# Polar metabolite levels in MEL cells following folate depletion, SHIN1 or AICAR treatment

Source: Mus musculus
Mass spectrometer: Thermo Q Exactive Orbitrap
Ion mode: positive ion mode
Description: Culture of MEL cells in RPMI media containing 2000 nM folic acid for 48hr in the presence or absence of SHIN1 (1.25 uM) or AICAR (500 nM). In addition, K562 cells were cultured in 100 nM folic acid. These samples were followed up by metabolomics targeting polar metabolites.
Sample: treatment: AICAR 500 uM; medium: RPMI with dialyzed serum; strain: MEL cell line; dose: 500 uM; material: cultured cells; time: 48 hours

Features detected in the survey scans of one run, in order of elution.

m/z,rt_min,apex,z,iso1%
74.024,11.32,3.6e5,-,-
619.697,11.32,3.5e5,2,106
708.369,11.32,3.1e5,-,-
215.007,11.32,3.0e5,-,-
206.152,11.32,2.5e5,-,-
373.048,11.34,3.2e5,-,-
261.037,11.36,1.7e6,1,6
128.045,11.36,9.6e5,-,-
620.073,11.36,5.0e5,-,-
243.027,11.36,4.4e5,-,-
278.063,11.36,3.7e5,-,-
283.019,11.36,3.3e5,-,-
260.088,11.36,3.0e5,-,-
364.130,11.38,3.7e5,-,-
357.104,11.38,3.1e5,-,-
285.083,11.38,2.4e5,-,-
427.095,11.40,2.2e6,1,15
242.077,11.40,5.4e5,-,-
225.016,11.40,4.4e5,-,-
93.778,11.40,3.4e5,-,-
127.039,11.40,3.4e5,-,-
592.127,11.40,2.7e5,-,-
397.097,11.44,2.0e6,1,17
375.135,11.44,1.1e6,-,-
177.087,11.44,9.5e5,-,-
749.221,11.44,8.1e5,1,29
375.147,11.44,6.5e5,-,-
375.154,11.44,5.7e5,-,-
375.307,11.44,4.8e5,-,-
154.045,11.44,3.4e5,-,-
225.062,11.44,3.1e5,-,-
73.029,11.44,2.4e5,-,-
431.102,11.45,6.1e5,1,22
318.082,11.47,1.4e6,-,-
591.123,11.47,1.2e6,-,-
187.000,11.47,8.8e5,-,-
410.086,11.47,6.3e5,1,17
191.103,11.47,6.3e5,-,-
199.108,11.47,4.3e5,-,-
375.068,11.47,3.9e5,-,-
140.995,11.47,3.4e5,-,-
375.302,11.47,3.2e5,-,-
619.948,11.47,2.8e5,-,-
605.120,11.47,2.7e5,-,-
590.127,11.47,2.6e5,-,-
375.168,11.47,2.6e5,-,-
157.025,11.51,3.0e5,-,-
404.026,11.51,2.5e5,-,-
484.277,11.53,1.2e6,1,23
354.602,11.55,7.7e5,2,35
277.103,11.55,3.7e5,1,17
468.093,11.55,3.1e5,1,20
301.067,11.55,2.5e5,-,-
205.082,11.55,2.5e5,-,-
447.019,11.57,3.4e5,1,18
537.100,11.59,1.2e6,2,49
246.985,11.59,1.2e6,-,-
263.087,11.59,1.2e6,1,8
552.114,11.59,9.4e5,1,29
394.092,11.59,8.6e5,1,12
291.082,11.59,6.9e5,1,15
317.098,11.59,6.5e5,1,20
290.146,11.59,6.0e5,1,14
252.993,11.59,5.8e5,-,-
181.009,11.59,5.2e5,-,-
330.030,11.59,4.0e5,-,-
313.064,11.59,2.8e5,-,-
437.097,11.61,3.1e5,1,20
104.071,11.62,1.5e6,-,-
361.088,11.64,3.7e5,1,12
180.087,11.70,7.7e5,-,-
162.076,11.70,4.4e5,-,-
323.069,11.72,1.2e6,2,27
351.067,11.72,6.3e5,-,-
290.098,11.74,1.6e6,1,12
362.063,11.74,1.1e6,1,14
645.132,11.74,5.9e5,1,25
364.099,11.74,4.6e5,1,16
382.109,11.74,4.4e5,1,12
320.589,11.74,3.1e5,-,-
344.109,11.78,2.5e5,1,7
285.072,11.82,2.4e5,1,7
358.099,11.84,4.6e5,2,28
467.997,11.86,4.1e5,-,-
355.610,11.86,3.3e5,2,22
746.099,11.86,2.9e5,-,-
298.187,11.89,2.9e5,1,8
259.092,11.89,2.9e5,-,-
72.081,11.89,2.4e5,-,-
307.102,11.91,5.6e5,2,20
146.165,11.93,1.5e6,1,11
484.117,11.93,1.3e6,1,22
277.103,11.93,1.3e6,1,11
310.588,11.93,1.0e6,-,-
195.025,11.93,5.7e5,-,-
231.043,11.93,3.2e5,-,-
651.114,11.93,2.5e5,-,-
444.032,11.95,8.8e5,1,13
346.071,11.95,3.2e5,-,-
590.090,11.97,5.9e5,1,23
275.567,11.97,5.3e5,-,-
311.084,11.97,3.7e5,2,21
309.585,11.97,2.8e5,-,-
641.153,11.97,2.7e5,-,-
298.570,11.97,2.7e5,2,19
84.044,12.01,4.3e5,-,-
245.077,12.05,9.8e5,-,-
278.572,12.05,4.3e5,-,-
556.138,12.05,3.3e5,-,-
711.126,12.05,2.5e5,-,-
375.224,12.06,1.2e6,1,20
188.116,12.08,1.9e6,2,17
214.091,12.08,1.1e6,1,9
249.072,12.08,1.0e6,-,-
380.076,12.08,7.1e5,1,14
366.096,12.08,4.2e5,-,-
388.110,12.08,3.9e5,2,32
321.093,12.08,2.9e5,1,6
276.196,12.10,9.1e5,1,20
331.077,12.10,2.5e5,1,17
542.954,12.10,2.5e5,1,29
201.040,12.12,4.3e5,-,-
538.000,12.12,3.1e5,1,17
338.342,12.14,1.4e6,1,23
436.102,12.14,7.5e5,1,20
320.054,12.16,7.9e5,1,9
191.012,12.16,3.1e5,-,-
506.945,12.18,1.8e6,1,23
523.973,12.18,6.5e5,1,23
524.956,12.18,3.9e5,1,20
547.973,12.20,1.0e6,1,24
228.196,12.20,6.1e5,-,-
364.099,12.20,4.5e5,-,-
243.027,12.20,4.1e5,-,-
164.067,12.20,2.7e5,-,-
240.142,12.20,2.6e5,-,-
362.072,12.22,2.9e5,-,-
341.003,12.24,1.8e6,1,8
210.061,12.24,1.6e6,1,8
297.057,12.24,8.9e5,1,17
256.030,12.24,8.9e5,1,17
193.035,12.24,3.5e5,-,-
274.041,12.24,3.4e5,1,12
322.993,12.26,2.0e6,1,7
230.990,12.28,4.6e5,-,-
362.985,12.28,3.0e5,1,6
104.071,12.31,1.5e6,-,-
369.250,12.35,1.3e6,1,19
234.077,12.35,1.1e6,-,-
226.180,12.35,4.1e5,-,-
214.647,12.35,2.5e5,-,-
375.115,12.39,2.1e6,1,15
116.071,12.39,1.7e6,-,-
133.097,12.39,8.4e5,1,5
115.087,12.39,3.4e5,-,-
364.203,12.39,2.9e5,2,50
339.070,12.41,2.8e5,-,-
606.086,12.43,5.5e5,1,20
113.071,12.47,8.4e5,-,-
185.092,12.47,8.1e5,-,-
378.058,12.47,5.3e5,1,16
143.082,12.47,3.0e5,-,-
259.104,12.47,2.8e5,-,-
505.961,12.51,1.3e6,1,22
464.082,12.51,5.9e5,1,13
189.135,12.51,3.0e5,-,-
172.133,12.51,2.6e5,-,-
179.129,12.55,2.4e6,2,17
357.250,12.55,2.2e6,1,19
149.024,12.55,9.1e5,-,-
185.129,12.55,6.9e5,-,-
194.085,12.55,5.3e5,-,-
112.051,12.55,5.1e5,-,-
301.067,12.55,2.9e5,1,5
229.119,12.59,2.7e5,-,-
392.083,12.62,2.0e6,1,16
144.102,12.62,1.7e6,1,7
414.065,12.62,4.8e5,1,15
156.077,12.66,7.4e5,-,-
255.098,12.76,4.2e5,-,-
243.158,12.78,7.0e5,2,28
354.060,12.78,5.6e5,1,13
89.107,12.86,5.5e5,-,-
72.081,12.86,4.7e5,-,-
129.139,12.86,3.2e5,-,-
328.058,12.88,1.2e6,1,12
177.033,12.90,3.1e5,-,-
375.115,13.04,4.4e5,1,14
177.087,13.06,8.7e5,-,-
289.140,13.09,4.4e5,1,15
598.069,13.09,2.6e5,-,-
563.979,13.14,2.2e6,1,22
562.995,13.14,4.2e5,-,-
152.057,13.14,4.0e5,-,-
489.091,13.14,2.5e5,1,18
545.967,13.16,1.4e6,1,24
262.051,13.16,1.1e6,1,5
586.995,13.16,6.8e5,1,23
567.947,13.16,2.8e5,1,22
334.077,13.24,6.1e5,1,14
